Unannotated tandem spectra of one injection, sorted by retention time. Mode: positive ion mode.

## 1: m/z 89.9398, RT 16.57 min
Dominant (>50%):
77.9987	82.9965
Major (20-50%):
87.0040
Minor (5-20%):
68.9933

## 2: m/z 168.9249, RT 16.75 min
Dominant (>50%):
120.0236	168.9250
Minor (5-20%):
124.0757	125.9735	136.0631	150.9143	151.0865	152.0945
Trace (<5%):
105.9346	119.9509	123.9455	127.0390	138.0341	141.0658	141.1384	149.9068	157.0457

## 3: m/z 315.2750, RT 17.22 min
Dominant (>50%):
241.0034
Minor (5-20%):
120.0235	217.0509	227.1752	252.8284	270.8387
Trace (<5%):
288.8492	297.8242

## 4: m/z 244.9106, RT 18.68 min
Dominant (>50%):
163.9944	165.9923
Minor (5-20%):
85.0760	227.8843

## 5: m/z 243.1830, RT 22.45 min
Dominant (>50%):
193.1386
Major (20-50%):
196.9536
Minor (5-20%):
173.1229	181.9300	215.1517	227.9354

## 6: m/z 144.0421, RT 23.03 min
Dominant (>50%):
116.0032	127.0080
Major (20-50%):
100.0047
Minor (5-20%):
70.9326	91.0193	99.9844	100.1119	119.9743	120.0237	136.0061
Trace (<5%):
55.0249

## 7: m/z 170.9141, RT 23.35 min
Dominant (>50%):
170.9141
Minor (5-20%):
51.0049	57.0799	99.9482	100.9436	113.1422	119.9100	120.0238	126.9953	136.0056	139.9608	141.0261	143.9737	148.1947	152.9037	154.0496	159.9649

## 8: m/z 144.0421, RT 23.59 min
Dominant (>50%):
116.0032	127.0080
Minor (5-20%):
98.9768	99.9844	100.0047	115.9791	120.0234	123.9468	124.1148	126.0918	136.0058
Trace (<5%):
79.9360	98.0798

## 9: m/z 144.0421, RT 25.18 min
Dominant (>50%):
116.0032	127.0080
Major (20-50%):
99.9845	100.0048
Minor (5-20%):
66.9370	70.0502	97.9293	100.1119	111.0795	111.1383	112.1038	119.9744	120.0241	122.8504	124.8585	129.1295	131.0883	135.0574	136.0051
Trace (<5%):
50.9871

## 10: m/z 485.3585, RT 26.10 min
Dominant (>50%):
302.1962	303.1996
Minor (5-20%):
184.1695	424.3057	425.3092
Trace (<5%):
185.1727

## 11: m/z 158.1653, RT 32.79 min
Dominant (>50%):
140.1071
Major (20-50%):
114.0914
Minor (5-20%):
96.9611	113.0598

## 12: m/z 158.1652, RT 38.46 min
Dominant (>50%):
140.1071
Major (20-50%):
114.0914
Minor (5-20%):
113.0596
Trace (<5%):
96.9611	119.9742

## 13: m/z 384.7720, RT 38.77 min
Dominant (>50%):
234.1776	334.7277
Major (20-50%):
335.2293
Minor (5-20%):
193.1388	284.1856	302.1964	314.7121	354.2453	368.0765
Trace (<5%):
184.1697	366.0621

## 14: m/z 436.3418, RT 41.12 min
Dominant (>50%):
391.2846
Major (20-50%):
226.1917	336.2281	337.2313
Minor (5-20%):
209.1648	227.1951	305.9959	322.9172	324.9122	335.7301	371.9110	417.3232	418.2477	418.3248
Trace (<5%):
124.9095	134.8588	216.9747	225.8707	315.3670	383.9520	424.7084	425.2243

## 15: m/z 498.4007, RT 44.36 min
Dominant (>50%):
481.3023
Major (20-50%):
455.3230
Minor (5-20%):
241.1555	272.1965	337.2124	354.2384	355.2213	372.2484	382.2339	385.3173	410.2649	443.2865	445.2815	454.3481	456.6953	463.2914	474.7073	480.8480	482.3418
Trace (<5%):
437.3147	482.2875

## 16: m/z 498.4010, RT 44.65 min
Dominant (>50%):
453.3458
Major (20-50%):
452.3332	481.1052
Minor (5-20%):
192.9470	212.1290	323.7613	418.4385	480.2933	480.3267	481.3441
Trace (<5%):
160.9335	162.9675	166.0385	237.0802	248.1169	274.1317

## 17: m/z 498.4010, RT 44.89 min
Dominant (>50%):
481.3042
Major (20-50%):
337.2139	455.3243	481.3410
Minor (5-20%):
354.2401	355.2241	368.2212	382.2350	385.3188	437.3154	443.2892	445.2828	454.2934	454.3494	463.2932	481.1047
Trace (<5%):
224.1284	410.2664	429.3097	482.2913

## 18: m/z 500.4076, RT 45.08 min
Dominant (>50%):
482.3058
Major (20-50%):
456.3266
Minor (5-20%):
338.2161	355.2419	383.2378	386.3213	411.2686	427.2628	444.2895	446.2836	455.2942	464.2952
Trace (<5%):
337.2124	356.2259	438.3144

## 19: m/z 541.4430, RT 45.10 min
Dominant (>50%):
201.1024
Major (20-50%):
523.1135	523.3318
Minor (5-20%):
455.3186	485.3311	486.3364	496.3211	497.3527
Trace (<5%):
383.2374

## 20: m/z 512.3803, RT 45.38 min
Dominant (>50%):
468.3059
Major (20-50%):
272.1965	337.2118	382.2332	495.2806	495.3172
Minor (5-20%):
210.1486	242.1382	341.2436	354.2380	467.3224	477.2701	485.3324	494.3702	495.3764
Trace (<5%):
268.1653

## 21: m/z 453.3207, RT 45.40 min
Dominant (>50%):
435.3332
Minor (5-20%):
209.1650	226.1916	336.2283

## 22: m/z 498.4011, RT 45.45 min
Dominant (>50%):
481.3043
Major (20-50%):
455.3251
Minor (5-20%):
337.2144	354.2401	382.2356	385.3189	426.2612	443.2892	445.2833	463.2939
Trace (<5%):
355.2249	410.2657	454.3504

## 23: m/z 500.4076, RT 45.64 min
Dominant (>50%):
482.3058
Major (20-50%):
338.2161
Minor (5-20%):
337.2126	355.2419	356.2257	382.2349	383.2375	386.3213	427.2640	438.3156	444.2901	446.2832	455.2961	456.3264	464.2955
Trace (<5%):
411.2685

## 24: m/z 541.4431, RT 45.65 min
Dominant (>50%):
201.1024
Major (20-50%):
455.3181	523.1138	523.3318
Minor (5-20%):
383.2376	453.3434	466.3118	468.3251	485.3301	486.3369	496.3220	497.3533
Trace (<5%):
450.3148	483.3166

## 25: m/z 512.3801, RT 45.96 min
Dominant (>50%):
468.3064	495.2818	495.3177
Major (20-50%):
272.1970	337.2123	382.2343	467.3244
Minor (5-20%):
242.1395	322.2121	354.2394	355.2233	439.7870	468.2699	469.2980	477.2707	485.3316	495.0179	495.0827
Trace (<5%):
183.7922	224.1292	382.2017	450.2574

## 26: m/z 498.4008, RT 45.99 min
Dominant (>50%):
481.3042
Major (20-50%):
337.2137	455.3248
Minor (5-20%):
272.1983	354.2398	355.2243	382.2355	385.3188	410.2667	426.2617	429.3096	443.2884	445.2827	454.2942	454.3495	463.2938
Trace (<5%):
351.1928

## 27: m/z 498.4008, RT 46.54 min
Dominant (>50%):
481.3023
Major (20-50%):
337.2127
Minor (5-20%):
354.2384	382.2333	385.3180	443.2876	445.2834	454.2904	455.3232	463.2918	481.1033
Trace (<5%):
210.1488	272.1969	355.2247	410.2661	426.2615

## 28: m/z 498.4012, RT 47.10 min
Dominant (>50%):
481.3027
Major (20-50%):
337.2130	455.3225
Minor (5-20%):
143.1081	272.1972	273.1926	354.2389	355.2228	382.2340	385.3168	424.1417	426.2638	443.2806	445.2833	454.3439	456.7665	463.2915	481.1033	481.3391	482.2843
Trace (<5%):
288.1192	442.9836

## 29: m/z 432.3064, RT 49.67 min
Dominant (>50%):
320.9191	322.9161
Major (20-50%):
387.0901	414.0793
Minor (5-20%):
119.8416	157.8455	162.9033	208.9535	209.1645	210.9499	261.7055	287.8312	305.9367	318.9221	321.9232	340.3867	361.0818	374.0278	385.2818	411.3707	414.1429	423.3521

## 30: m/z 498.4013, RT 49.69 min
Dominant (>50%):
391.7437
Major (20-50%):
392.2458	481.1036
Minor (5-20%):
215.7731	216.1231	291.1933	392.7467	481.3036	481.3395	482.1045
Trace (<5%):
139.0826	162.8169	175.8007	237.8403	243.2229	266.0039	299.8557	313.2155	361.4302	391.1123	404.1014

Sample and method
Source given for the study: environmental samples
Acquired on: LTQ Orbitrap Velos Pro
Microcosm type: biotic
Setting: West Elk stream
Time: day 21
Material: stream water
Health: hydraulic fracturing unimpacted
Treatment: DBNPA biocide
Dataset: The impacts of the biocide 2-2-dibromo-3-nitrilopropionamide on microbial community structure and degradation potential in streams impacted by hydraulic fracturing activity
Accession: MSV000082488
